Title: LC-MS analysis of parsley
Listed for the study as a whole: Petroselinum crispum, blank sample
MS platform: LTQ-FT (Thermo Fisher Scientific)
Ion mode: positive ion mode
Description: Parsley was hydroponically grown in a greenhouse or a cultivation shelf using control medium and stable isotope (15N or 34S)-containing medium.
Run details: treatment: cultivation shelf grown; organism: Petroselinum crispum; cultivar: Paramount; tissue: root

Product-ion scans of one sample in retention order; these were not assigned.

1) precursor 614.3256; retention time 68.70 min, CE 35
Ion at 375.1479, int. 26 / Ion at 417.2707, int. 84 / Ion at 467.5062, int. 24 / Ion at 512.5331, int. 25 / Ion at 533.6374, int. 25 / Ion at 534.6718, int. 18 / Ion at 549.2258, int. 56 / Ion at 564.4146, int. 20 / Ion at 578.3942, int. 36 / Ion at 581.4645, int. 61 / Ion at 582.4364, int. 33 / Ion at 595.4010, int. 100 / Ion at 596.3969, int. 96 / Ion at 597.1114, int. 21

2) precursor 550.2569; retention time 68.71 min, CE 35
Ion at 169.1690, int. 2 / Ion at 179.0331, int. 3 / Ion at 199.0779, int. 4 / Ion at 243.1995, int. 2 / Ion at 274.1557, int. 34 / Ion at 277.2372, int. 86 / Ion at 308.1955, int. 5 / Ion at 318.2017, int. 6 / Ion at 403.3450, int. 100 / Ion at 420.4073, int. 3 / Ion at 421.1789, int. 19 / Ion at 475.2704, int. 20 / Ion at 531.5751, int. 3 / Ion at 532.4473, int. 11

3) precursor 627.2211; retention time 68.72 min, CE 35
Ion at 443.2250, int. 100 / Ion at 444.3372, int. 37 / Ion at 460.9415, int. 51 / Ion at 488.1660, int. 31 / Ion at 488.9522, int. 35 / Ion at 489.9306, int. 27 / Ion at 492.5168, int. 28 / Ion at 537.7917, int. 27 / Ion at 560.3790, int. 28 / Ion at 584.4892, int. 42 / Ion at 592.2307, int. 30 / Ion at 596.4307, int. 28 / Ion at 609.4379, int. 63 / Ion at 610.3773, int. 69

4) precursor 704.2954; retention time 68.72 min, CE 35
Ion at 227.2205, int. 14 / Ion at 261.1725, int. 3 / Ion at 318.2168, int. 5 / Ion at 325.0897, int. 11 / Ion at 361.2474, int. 6 / Ion at 362.2599, int. 9 / Ion at 412.2329, int. 28 / Ion at 501.4410, int. 45 / Ion at 519.3674, int. 34 / Ion at 589.4373, int. 3 / Ion at 599.1689, int. 6 / Ion at 601.5241, int. 3 / Ion at 668.2047, int. 3 / Ion at 686.2068, int. 100

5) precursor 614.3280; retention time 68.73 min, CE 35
Ion at 417.0800, int. 35 / Ion at 467.3115, int. 25 / Ion at 531.7964, int. 16 / Ion at 533.5115, int. 25 / Ion at 539.3690, int. 14 / Ion at 549.3979, int. 36 / Ion at 554.6219, int. 17 / Ion at 564.2899, int. 18 / Ion at 565.5709, int. 15 / Ion at 581.4133, int. 68 / Ion at 582.4734, int. 23 / Ion at 595.6777, int. 51 / Ion at 596.4362, int. 100 / Ion at 597.4414, int. 24

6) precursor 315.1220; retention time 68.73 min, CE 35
Ion at 121.1078, int. 14 / Ion at 145.1422, int. 5 / Ion at 193.0274, int. 5 / Ion at 243.2106, int. 6 / Ion at 255.1357, int. 5 / Ion at 269.1285, int. 11 / Ion at 271.1929, int. 6 / Ion at 273.2227, int. 10 / Ion at 279.1164, int. 11 / Ion at 283.2828, int. 22 / Ion at 286.2310, int. 10 / Ion at 287.2391, int. 25 / Ion at 297.2343, int. 100 / Ion at 298.2946, int. 11

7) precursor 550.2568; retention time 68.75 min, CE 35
Ion at 199.0346, int. 4 / Ion at 274.1254, int. 51 / Ion at 275.1287, int. 9 / Ion at 277.1674, int. 100 / Ion at 278.2545, int. 36 / Ion at 308.1266, int. 7 / Ion at 403.2835, int. 80 / Ion at 404.3391, int. 35 / Ion at 421.1147, int. 23 / Ion at 422.2006, int. 11 / Ion at 475.2438, int. 12 / Ion at 476.2729, int. 7 / Ion at 532.4273, int. 8 / Ion at 533.3694, int. 8

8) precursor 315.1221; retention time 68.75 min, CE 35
Ion at 120.9725, int. 41 / Ion at 177.0294, int. 5 / Ion at 183.1249, int. 7 / Ion at 189.0932, int. 8 / Ion at 255.2384, int. 11 / Ion at 269.3281, int. 16 / Ion at 273.2152, int. 8 / Ion at 274.0416, int. 5 / Ion at 283.1404, int. 33 / Ion at 287.3007, int. 27 / Ion at 297.2431, int. 100 / Ion at 298.3041, int. 19 / Ion at 300.2323, int. 8 / Ion at 306.2235, int. 9

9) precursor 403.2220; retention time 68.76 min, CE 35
Ion at 211.0717, int. 32 / Ion at 225.1729, int. 8 / Ion at 234.1099, int. 10 / Ion at 274.2296, int. 28 / Ion at 275.1953, int. 13 / Ion at 357.2917, int. 9 / Ion at 358.3267, int. 12 / Ion at 368.2886, int. 22 / Ion at 369.3725, int. 11 / Ion at 375.2590, int. 28 / Ion at 376.3767, int. 17 / Ion at 385.2293, int. 22 / Ion at 386.3038, int. 100 / Ion at 387.2975, int. 47

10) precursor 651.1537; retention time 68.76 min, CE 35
Ion at 184.0863, int. 8 / Ion at 271.0869, int. 100 / Ion at 357.1719, int. 3 / Ion at 403.0834, int. 3 / Ion at 432.9534, int. 4 / Ion at 475.2050, int. 3 / Ion at 503.3944, int. 11 / Ion at 504.4323, int. 3 / Ion at 519.1933, int. 66 / Ion at 530.3571, int. 7 / Ion at 565.2631, int. 5 / Ion at 607.3354, int. 3 / Ion at 632.3621, int. 39 / Ion at 633.2648, int. 10

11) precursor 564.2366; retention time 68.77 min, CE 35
Ion at 271.1288, int. 52 / Ion at 386.1693, int. 9 / Ion at 417.2839, int. 60 / Ion at 418.3065, int. 36 / Ion at 433.2585, int. 21 / Ion at 435.4639, int. 9 / Ion at 445.3909, int. 9 / Ion at 461.3178, int. 11 / Ion at 489.2619, int. 48 / Ion at 490.2584, int. 19 / Ion at 520.3930, int. 71 / Ion at 521.4073, int. 36 / Ion at 546.3653, int. 100 / Ion at 547.3443, int. 69

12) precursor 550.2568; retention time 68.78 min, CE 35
Ion at 199.0386, int. 5 / Ion at 274.1224, int. 45 / Ion at 275.1407, int. 6 / Ion at 277.1996, int. 100 / Ion at 278.2879, int. 27 / Ion at 308.1797, int. 6 / Ion at 403.2728, int. 61 / Ion at 404.3359, int. 26 / Ion at 421.0802, int. 22 / Ion at 422.1358, int. 8 / Ion at 475.3136, int. 14 / Ion at 476.3165, int. 6 / Ion at 532.3586, int. 9 / Ion at 533.3536, int. 5

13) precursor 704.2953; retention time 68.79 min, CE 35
Ion at 227.1754, int. 28 / Ion at 325.1498, int. 20 / Ion at 361.3568, int. 9 / Ion at 362.3586, int. 32 / Ion at 412.2804, int. 45 / Ion at 413.1982, int. 11 / Ion at 460.2117, int. 14 / Ion at 501.3975, int. 49 / Ion at 502.4195, int. 36 / Ion at 519.4369, int. 63 / Ion at 520.4547, int. 44 / Ion at 599.2328, int. 12 / Ion at 686.2467, int. 97 / Ion at 687.3320, int. 100

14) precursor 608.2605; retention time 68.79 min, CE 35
Ion at 274.1765, int. 9 / Ion at 303.1932, int. 8 / Ion at 316.2935, int. 8 / Ion at 401.4079, int. 19 / Ion at 404.2866, int. 11 / Ion at 419.2924, int. 17 / Ion at 460.2937, int. 24 / Ion at 461.3431, int. 48 / Ion at 473.2958, int. 8 / Ion at 475.3421, int. 6 / Ion at 533.2370, int. 13 / Ion at 548.3478, int. 100 / Ion at 589.3324, int. 7 / Ion at 590.3177, int. 12

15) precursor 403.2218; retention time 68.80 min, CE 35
Ion at 210.9972, int. 30 / Ion at 212.1103, int. 10 / Ion at 225.1218, int. 15 / Ion at 274.1701, int. 27 / Ion at 275.2189, int. 24 / Ion at 355.2131, int. 12 / Ion at 358.3816, int. 11 / Ion at 368.3374, int. 16 / Ion at 369.3823, int. 19 / Ion at 375.2867, int. 16 / Ion at 376.3151, int. 36 / Ion at 385.2509, int. 15 / Ion at 386.3083, int. 87 / Ion at 387.3563, int. 100

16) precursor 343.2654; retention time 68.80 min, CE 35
Ion at 205.0907, int. 6 / Ion at 233.1357, int. 4 / Ion at 284.3034, int. 3 / Ion at 307.3069, int. 2 / Ion at 325.2989, int. 100 / Ion at 326.3008, int. 3

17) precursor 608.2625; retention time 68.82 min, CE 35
Ion at 275.2711, int. 9 / Ion at 316.3093, int. 12 / Ion at 401.3268, int. 28 / Ion at 404.2682, int. 16 / Ion at 419.2100, int. 27 / Ion at 460.3206, int. 19 / Ion at 461.4064, int. 46 / Ion at 473.2750, int. 12 / Ion at 479.1502, int. 7 / Ion at 504.4063, int. 8 / Ion at 533.1411, int. 14 / Ion at 548.2908, int. 100 / Ion at 589.3549, int. 8 / Ion at 590.2839, int. 11

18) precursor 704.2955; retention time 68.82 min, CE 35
Ion at 227.1595, int. 17 / Ion at 318.3334, int. 6 / Ion at 325.2592, int. 16 / Ion at 361.3466, int. 13 / Ion at 362.3605, int. 23 / Ion at 412.2070, int. 31 / Ion at 413.1488, int. 9 / Ion at 501.3802, int. 40 / Ion at 502.4699, int. 28 / Ion at 519.4370, int. 48 / Ion at 520.4452, int. 30 / Ion at 669.5753, int. 4 / Ion at 686.3215, int. 100 / Ion at 687.3570, int. 82

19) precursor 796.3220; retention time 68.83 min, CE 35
Ion at 322.2802, int. 3 / Ion at 350.1529, int. 3 / Ion at 424.8002, int. 3 / Ion at 475.2715, int. 10 / Ion at 479.2247, int. 3 / Ion at 554.4033, int. 4 / Ion at 574.2112, int. 7 / Ion at 649.3602, int. 100 / Ion at 667.3167, int. 30 / Ion at 703.3553, int. 3 / Ion at 721.4744, int. 6 / Ion at 760.4086, int. 3 / Ion at 777.5988, int. 7 / Ion at 778.4094, int. 15

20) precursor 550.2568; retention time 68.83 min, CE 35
Ion at 274.0477, int. 51 / Ion at 275.0727, int. 22 / Ion at 276.0957, int. 11 / Ion at 277.2074, int. 51 / Ion at 278.2310, int. 62 / Ion at 279.2869, int. 100 / Ion at 403.2311, int. 16 / Ion at 404.2707, int. 35 / Ion at 405.3727, int. 77 / Ion at 422.2252, int. 17 / Ion at 423.2076, int. 28 / Ion at 476.3461, int. 10 / Ion at 477.4183, int. 19 / Ion at 534.3901, int. 18

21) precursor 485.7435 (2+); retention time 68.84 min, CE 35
Ion at 360.7287, int. 2 / Ion at 380.5011, int. 4 / Ion at 394.3426, int. 4 / Ion at 403.3065, int. 21 / Ion at 403.9492, int. 6 / Ion at 412.3199, int. 6 / Ion at 439.4489, int. 3 / Ion at 442.2899, int. 2 / Ion at 467.7442, int. 9 / Ion at 468.4002, int. 4 / Ion at 476.9035, int. 100

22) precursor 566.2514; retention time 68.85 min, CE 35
Ion at 271.1236, int. 18 / Ion at 272.1227, int. 16 / Ion at 306.1251, int. 22 / Ion at 323.9860, int. 21 / Ion at 401.3869, int. 15 / Ion at 404.3638, int. 14 / Ion at 419.2986, int. 40 / Ion at 437.3221, int. 13 / Ion at 473.2913, int. 14 / Ion at 490.4026, int. 13 / Ion at 491.4791, int. 18 / Ion at 521.1529, int. 27 / Ion at 547.4771, int. 52 / Ion at 548.4550, int. 100

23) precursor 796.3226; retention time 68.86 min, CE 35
Ion at 273.9875, int. 4 / Ion at 322.0758, int. 2 / Ion at 425.3103, int. 4 / Ion at 475.2881, int. 8 / Ion at 479.0994, int. 4 / Ion at 505.3054, int. 2 / Ion at 554.3052, int. 4 / Ion at 574.3217, int. 7 / Ion at 649.3448, int. 100 / Ion at 667.2729, int. 23 / Ion at 721.2980, int. 3 / Ion at 777.7325, int. 4 / Ion at 778.3613, int. 11

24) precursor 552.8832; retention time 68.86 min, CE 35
Ion at 199.1730, int. 7 / Ion at 274.0590, int. 48 / Ion at 275.0375, int. 24 / Ion at 276.1697, int. 17 / Ion at 277.1528, int. 35 / Ion at 278.2660, int. 45 / Ion at 279.2073, int. 100 / Ion at 404.3288, int. 16 / Ion at 405.3384, int. 63 / Ion at 423.0717, int. 29 / Ion at 477.3019, int. 20 / Ion at 487.9108, int. 9 / Ion at 534.2626, int. 19 / Ion at 535.2838, int. 8

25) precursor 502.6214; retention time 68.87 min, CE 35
Ion at 284.0951, int. 17 / Ion at 339.6975, int. 17 / Ion at 373.4462, int. 76 / Ion at 384.2996, int. 16 / Ion at 414.6930, int. 19 / Ion at 442.4844, int. 15 / Ion at 444.5239, int. 16 / Ion at 456.1989, int. 15 / Ion at 467.3105, int. 36 / Ion at 476.3067, int. 20 / Ion at 484.1944, int. 90 / Ion at 485.3709, int. 99 / Ion at 493.1729, int. 100 / Ion at 494.1534, int. 16

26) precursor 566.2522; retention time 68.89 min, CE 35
Ion at 271.1994, int. 13 / Ion at 273.2896, int. 9 / Ion at 306.1652, int. 20 / Ion at 324.0240, int. 15 / Ion at 401.3411, int. 22 / Ion at 404.2869, int. 11 / Ion at 419.3740, int. 32 / Ion at 437.2470, int. 11 / Ion at 490.3110, int. 9 / Ion at 491.3215, int. 8 / Ion at 521.4124, int. 10 / Ion at 547.5612, int. 30 / Ion at 548.3945, int. 100 / Ion at 556.6841, int. 14

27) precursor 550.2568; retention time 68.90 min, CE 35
Ion at 274.0858, int. 37 / Ion at 275.0818, int. 21 / Ion at 276.1341, int. 15 / Ion at 277.2354, int. 43 / Ion at 278.2121, int. 50 / Ion at 279.2398, int. 100 / Ion at 404.4058, int. 28 / Ion at 405.3027, int. 77 / Ion at 421.4691, int. 5 / Ion at 422.3572, int. 11 / Ion at 423.2146, int. 27 / Ion at 476.4003, int. 9 / Ion at 477.4380, int. 23 / Ion at 534.4269, int. 16

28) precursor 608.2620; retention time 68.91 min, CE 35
Ion at 274.2375, int. 9 / Ion at 275.2118, int. 7 / Ion at 316.3361, int. 8 / Ion at 401.2653, int. 21 / Ion at 402.2859, int. 8 / Ion at 404.3046, int. 15 / Ion at 419.2556, int. 24 / Ion at 461.2425, int. 44 / Ion at 462.3531, int. 11 / Ion at 473.3304, int. 9 / Ion at 479.1538, int. 10 / Ion at 533.3549, int. 8 / Ion at 548.3147, int. 100 / Ion at 549.3807, int. 34

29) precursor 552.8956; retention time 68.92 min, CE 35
Ion at 274.1523, int. 42 / Ion at 275.0386, int. 17 / Ion at 276.1633, int. 15 / Ion at 277.1636, int. 37 / Ion at 278.2068, int. 37 / Ion at 279.1901, int. 100 / Ion at 403.3752, int. 8 / Ion at 404.3547, int. 18 / Ion at 405.2831, int. 96 / Ion at 422.4084, int. 12 / Ion at 423.1953, int. 31 / Ion at 477.3597, int. 20 / Ion at 534.2919, int. 14 / Ion at 535.2914, int. 9

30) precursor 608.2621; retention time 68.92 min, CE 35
Ion at 274.1178, int. 11 / Ion at 316.3778, int. 10 / Ion at 401.2729, int. 22 / Ion at 402.3400, int. 9 / Ion at 404.2527, int. 14 / Ion at 419.2611, int. 31 / Ion at 420.3668, int. 7 / Ion at 461.2200, int. 44 / Ion at 462.3352, int. 9 / Ion at 473.3448, int. 12 / Ion at 479.0633, int. 13 / Ion at 533.3021, int. 9 / Ion at 548.3296, int. 100 / Ion at 549.3962, int. 29
